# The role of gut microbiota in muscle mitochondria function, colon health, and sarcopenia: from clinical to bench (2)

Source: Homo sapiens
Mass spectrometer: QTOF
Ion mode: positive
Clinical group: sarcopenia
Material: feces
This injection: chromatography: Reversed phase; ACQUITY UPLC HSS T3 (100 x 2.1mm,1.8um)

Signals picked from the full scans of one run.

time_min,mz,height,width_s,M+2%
0.20,130.159,4.0e2,30,-
0.34,925.011,2.4e2,6,-
0.50,158.964,3.3e2,18,-
0.61,158.965,3.3e2,4,-
0.68,177.061,6.5e2,2,-
0.68,279.953,3.3e2,3,-
0.69,442.957,9.2e2,3,-
0.69,590.988,8.7e2,2,-
0.69,672.990,8.0e2,2,-
0.69,139.915,6.9e2,3,-
0.69,207.050,5.6e2,3,-
0.69,754.993,5.4e2,2,-
0.69,362.953,4.6e2,3,-
0.69,327.904,4.3e2,2,-
0.69,510.985,4.1e2,2,-
0.69,694.985,9.8e2,2,-
0.69,688.965,6.4e2,2,-
0.69,606.962,5.8e2,2,-
0.69,193.035,3.5e2,3,-
0.70,524.960,1.3e3,3,-
0.70,376.929,1.2e3,3,-
0.70,710.959,1.0e3,2,-
0.70,398.922,9.0e2,2,-
0.70,138.939,8.5e2,3,-
0.70,644.930,8.4e2,2,-
0.70,597.009,7.0e2,2,-
0.70,302.944,7.0e2,2,-
0.70,540.934,6.7e2,3,-
0.70,280.950,4.7e2,3,-
0.72,461.226,8.4e2,2,-
0.73,180.894,7.9e2,2,-
0.73,196.869,7.3e2,2,-
0.73,445.252,6.4e2,4,-
0.73,309.118,5.8e2,3,-
0.74,134.019,1.0e3,2,-
0.74,316.124,8.1e2,3,-
0.74,211.141,1.1e3,3,-
0.74,112.896,8.8e2,4,-
0.75,203.052,1.2e3,2,-
0.76,219.026,5.5e2,4,-
0.77,351.200,6.0e2,4,-
0.77,198.053,5.9e2,5,-
0.77,201.934,3.9e2,5,-
0.78,158.040,5.4e2,4,-
0.78,376.929,4.6e2,2,-
0.78,442.958,3.7e2,2,-
0.79,300.946,1.2e3,2,-
0.79,218.943,7.2e2,2,-
0.79,366.976,4.6e2,2,-
0.79,464.950,6.5e2,2,-
0.79,382.949,4.5e2,2,-
0.80,342.030,4.5e2,2,-
0.81,268.231,6.4e2,2,-
0.81,193.998,6.3e2,2,-
0.81,120.966,5.2e2,2,-
0.81,273.121,4.5e2,3,-
0.82,260.053,1.0e3,3,-
0.82,381.079,7.8e2,4,-
0.82,167.115,6.4e2,3,-
0.82,125.022,6.4e2,2,-
0.82,176.010,6.2e2,2,-
0.82,107.127,5.9e2,2,-
0.82,112.052,2.8e2,4,-
0.83,114.092,1.2e3,3,-
0.83,294.037,1.1e3,2,-
0.83,217.068,1.0e3,2,-
0.83,322.242,9.8e2,2,-
0.83,332.254,9.4e2,2,-
0.83,278.063,8.7e2,1,-
0.83,87.044,8.5e2,3,-
0.83,365.104,7.2e2,2,-
0.83,249.193,6.9e2,2,-
0.83,86.061,6.1e2,2,-
0.83,103.040,5.6e2,2,-
0.83,153.067,5.4e2,2,-
0.83,152.069,4.3e2,2,-
0.84,162.113,9.0e2,2,-
0.84,176.165,8.7e2,2,-
0.84,56.050,7.2e2,2,-
0.84,287.196,6.8e2,2,-
0.84,81.045,6.7e2,2,-
0.84,83.050,6.0e2,2,-
0.84,327.116,4.7e2,2,-
0.84,95.061,4.7e2,2,-
0.84,84.045,3.1e2,2,-
0.84,154.098,5.0e2,2,-
0.84,149.107,4.6e2,2,-
0.84,85.029,3.7e2,2,-
0.85,182.080,3.6e2,8,-
0.86,363.067,3.7e2,2,-
0.87,252.168,7.4e2,1,-
0.87,258.095,6.6e2,2,-
0.87,296.084,5.5e2,8,-
0.87,102.999,4.2e2,7,-
0.88,245.233,9.1e2,4,-
0.89,225.010,9.7e2,2,-
0.89,247.004,9.2e2,4,-
0.89,112.112,6.3e2,4,-
0.89,317.039,5.5e2,5,-
0.89,403.000,4.8e2,2,-
0.89,83.494,1.2e3,5,-
0.89,180.980,1.2e3,4,-
0.89,240.987,1.1e3,2,-
0.89,116.977,9.9e2,4,-
0.89,210.158,9.8e2,2,-
0.89,307.013,9.4e2,3,-
0.89,334.977,8.9e2,3,-
0.89,322.989,8.7e2,2,-
0.89,122.002,8.4e2,5,-
0.89,333.017,8.2e2,5,-
0.89,117.022,8.1e2,5,-
0.89,412.991,8.0e2,2,-
0.89,73.975,6.4e2,5,-
0.89,256.964,6.0e2,2,-
0.89,75.982,4.9e2,3,-
0.89,89.108,3.9e2,4,-
0.90,262.981,7.4e2,4,-
0.90,156.150,6.3e2,3,-
0.90,216.978,4.0e2,4,-
0.90,99.012,3.5e2,3,-
0.91,214.981,5.8e2,6,-
0.91,102.970,5.4e2,5,-
0.92,185.165,4.2e2,2,-
0.92,276.979,3.5e2,5,-
0.93,351.975,9.2e2,6,-
0.93,130.513,4.4e2,4,-
0.93,75.481,3.2e2,2,-
0.93,62.991,3.2e2,9,-
0.94,257.978,1.3e3,14,-
0.94,136.048,1.2e3,2,-
0.94,152.071,1.0e3,2,-
0.94,185.140,6.3e2,2,-
0.94,292.995,4.5e2,5,-
0.94,189.160,4.4e2,3,-
0.94,169.097,8.4e2,2,-
0.94,213.124,6.1e2,6,-
0.94,137.046,5.2e2,10,-
0.94,76.076,4.2e2,5,-
0.94,189.124,3.5e2,5,-
0.95,218.069,6.3e2,4,-
0.95,87.044,5.3e2,5,-
0.95,94.065,4.3e2,3,-
0.95,236.176,3.7e2,2,-
0.95,112.050,3.2e2,3,-
0.96,83.050,1.3e3,4,-
0.96,255.097,9.5e2,3,-
0.96,234.047,7.1e2,4,-
0.96,116.107,6.4e2,2,-
0.96,82.065,4.7e2,3,-
0.97,123.092,9.9e2,5,-
0.97,301.260,8.9e2,2,-
0.97,124.039,8.9e2,5,-
0.97,183.113,4.9e2,4,-
0.97,309.033,3.5e2,3,-
0.97,219.134,3.3e2,3,-
0.98,195.161,7.8e2,3,-
0.98,153.102,5.3e2,5,-
0.98,116.053,3.3e2,3,-
0.99,61.011,1.2e3,12,-
0.99,162.149,5.4e2,5,-
0.99,98.497,5.1e2,12,-
0.99,112.087,1.3e3,3,-
0.99,144.048,1.1e3,2,-
0.99,329.988,1.1e3,8,-
0.99,125.071,9.7e2,3,-
0.99,135.091,7.5e2,3,-
1.00,144.988,1.2e3,6,-
1.00,209.964,1.0e3,10,-
1.00,51.477,7.4e2,13,-
1.00,150.951,6.2e2,10,-
1.00,292.956,5.4e2,11,-
1.00,126.067,3.4e2,2,-
1.00,223.022,3.2e2,4,-
1.00,72.938,3.2e2,2,-
1.00,308.973,2.7e2,6,-
1.01,117.055,8.8e2,3,-
1.01,98.993,8.6e2,12,-
1.01,249.979,5.2e2,7,-
1.01,62.019,4.2e2,9,-
1.01,85.029,3.3e2,2,-
1.01,367.953,3.3e2,3,-
1.01,137.504,3.3e2,8,-
1.02,130.098,1.3e3,2,-
1.02,144.138,6.6e2,5,-
1.02,270.976,5.1e2,9,-
1.02,102.999,3.1e2,4,-
1.02,287.977,2.7e2,3,-
1.03,146.092,7.3e2,4,-
1.03,91.481,4.1e2,8,-
1.03,255.964,3.9e2,8,-
1.03,78.014,3.5e2,9,-
1.04,65.994,7.4e2,11,-
1.04,194.962,7.1e2,12,-
1.05,137.107,9.8e2,6,-
1.05,135.068,6.6e2,3,-
1.05,138.000,5.1e2,12,-
1.06,167.118,6.5e2,4,-
1.08,260.197,7.5e2,11,-
1.08,205.118,7.2e2,4,-
1.09,173.140,1.3e3,4,-
